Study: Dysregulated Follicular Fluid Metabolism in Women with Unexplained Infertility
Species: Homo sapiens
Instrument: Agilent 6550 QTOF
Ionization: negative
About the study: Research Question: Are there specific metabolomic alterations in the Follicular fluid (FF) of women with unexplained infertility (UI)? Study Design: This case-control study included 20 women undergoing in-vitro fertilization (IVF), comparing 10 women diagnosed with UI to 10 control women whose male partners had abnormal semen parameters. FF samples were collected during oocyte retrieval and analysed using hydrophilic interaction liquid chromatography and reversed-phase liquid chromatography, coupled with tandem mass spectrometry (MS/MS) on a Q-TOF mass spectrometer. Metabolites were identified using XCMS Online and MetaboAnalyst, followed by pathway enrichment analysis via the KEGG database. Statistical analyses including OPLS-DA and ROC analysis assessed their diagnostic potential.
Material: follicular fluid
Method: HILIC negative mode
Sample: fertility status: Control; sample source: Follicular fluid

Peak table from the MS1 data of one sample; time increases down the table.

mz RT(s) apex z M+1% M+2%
993.0427 367 1.5e3 - - -
865.0330 367 1.3e3 1 68 -
833.0271 367 1.3e3 - - -
795.0220 367 1.2e3 - - -
831.0302 367 1.2e3 - - -
971.0401 367 1.2e3 - - -
860.0381 367 1.1e3 - - -
777.0292 367 1.0e3 - - -
701.0130 367 1.0e3 - - -
330.0336 367 1.0e3 - - -
962.0416 367 9.8e2 - - -
819.0173 367 9.8e2 - - -
820.0349 367 9.6e2 - - -
835.0201 367 9.6e2 - - -
956.0384 367 9.5e2 - - -
615.0139 367 9.1e2 - - -
679.0280 367 9.1e2 - - -
705.0225 367 9.0e2 - - -
800.0276 367 8.7e2 - - -
162.9986 367 8.6e2 - - -
198.9896 367 7.4e2 - - -
453.0666 368 1.5e3 - - -
170.9863 368 1.4e3 - - -
943.0390 368 1.3e3 - - -
927.0419 368 1.2e3 - - -
775.0338 368 1.1e3 - - -
862.0324 368 1.1e3 - - -
875.0222 368 1.1e3 - - -
888.0393 368 1.1e3 - - -
970.0464 368 1.1e3 - - -
773.0232 368 1.0e3 - - -
934.0447 368 9.8e2 - - -
952.0531 368 9.7e2 - - -
774.0331 368 9.6e2 - - -
872.0333 368 9.4e2 - - -
685.0092 368 9.4e2 - - -
236.9866 368 9.1e2 - - -
643.0146 368 9.0e2 - - -
715.0171 368 9.0e2 - - -
780.0304 368 8.1e2 - - -
202.9918 368 8.0e2 - - -
146.0209 368 7.3e2 - - -
815.0186 370 1.2e3 - - -
923.0384 370 1.2e3 - - -
901.0368 370 1.2e3 - - -
849.0341 370 1.2e3 - - -
993.0297 370 1.2e3 - - -
904.0405 370 1.2e3 - - -
777.0187 370 1.1e3 - - -
789.0272 370 1.1e3 - - -
967.0278 370 1.0e3 - - -
825.0306 370 1.0e3 - - -
713.0223 370 1.0e3 - - -
865.0228 370 9.8e2 - - -
844.0306 370 9.5e2 - - -
966.0408 370 9.4e2 - - -
908.0423 370 9.3e2 - - -
221.0614 370 9.0e2 - - -
271.0503 370 8.7e2 - - -
921.0411 373 1.3e3 - - -
839.0310 373 1.2e3 1 78 104
947.0427 373 1.1e3 - - -
883.0300 373 1.1e3 - - -
835.0329 373 1.1e3 - - -
886.0417 373 1.1e3 - - -
856.0398 373 9.6e2 - - -
858.0360 373 9.0e2 - - -
284.9942 373 7.8e2 - - -
659.0067 373 7.8e2 - - -
746.0269 373 7.4e2 - - -
413.0150 373 7.1e2 - - -
655.0955 377 1.5e3 - - -
925.0355 377 1.3e3 1 86 -
861.0298 377 1.2e3 - - -
803.0287 377 1.2e3 - - -
942.0391 377 1.1e3 - - -
810.0381 377 9.9e2 - - -
936.0423 377 9.6e2 - - -
843.0224 377 9.5e2 - - -
848.0314 377 9.5e2 - - -
852.0377 377 9.5e2 - - -
906.0380 377 9.4e2 - - -
988.0426 377 9.4e2 - - -
882.0415 377 9.4e2 - - -
826.0352 377 9.2e2 - - -
764.0252 377 8.8e2 - - -
687.0149 377 8.3e2 - - -
231.0238 377 7.6e2 - - -
203.0527 377 7.0e2 - - -
140.9925 377 6.6e2 - - -
951.0316 378 1.1e3 - - -
981.0402 378 1.1e3 - - -
876.0419 378 1.1e3 - - -
771.0338 378 1.0e3 - - -
850.0350 378 9.8e2 - - -
814.0310 378 9.5e2 - - -
779.0204 379 1.2e3 - - -
975.0438 379 1.2e3 - - -
830.0338 379 9.7e2 - - -
197.0037 379 9.4e2 - - -
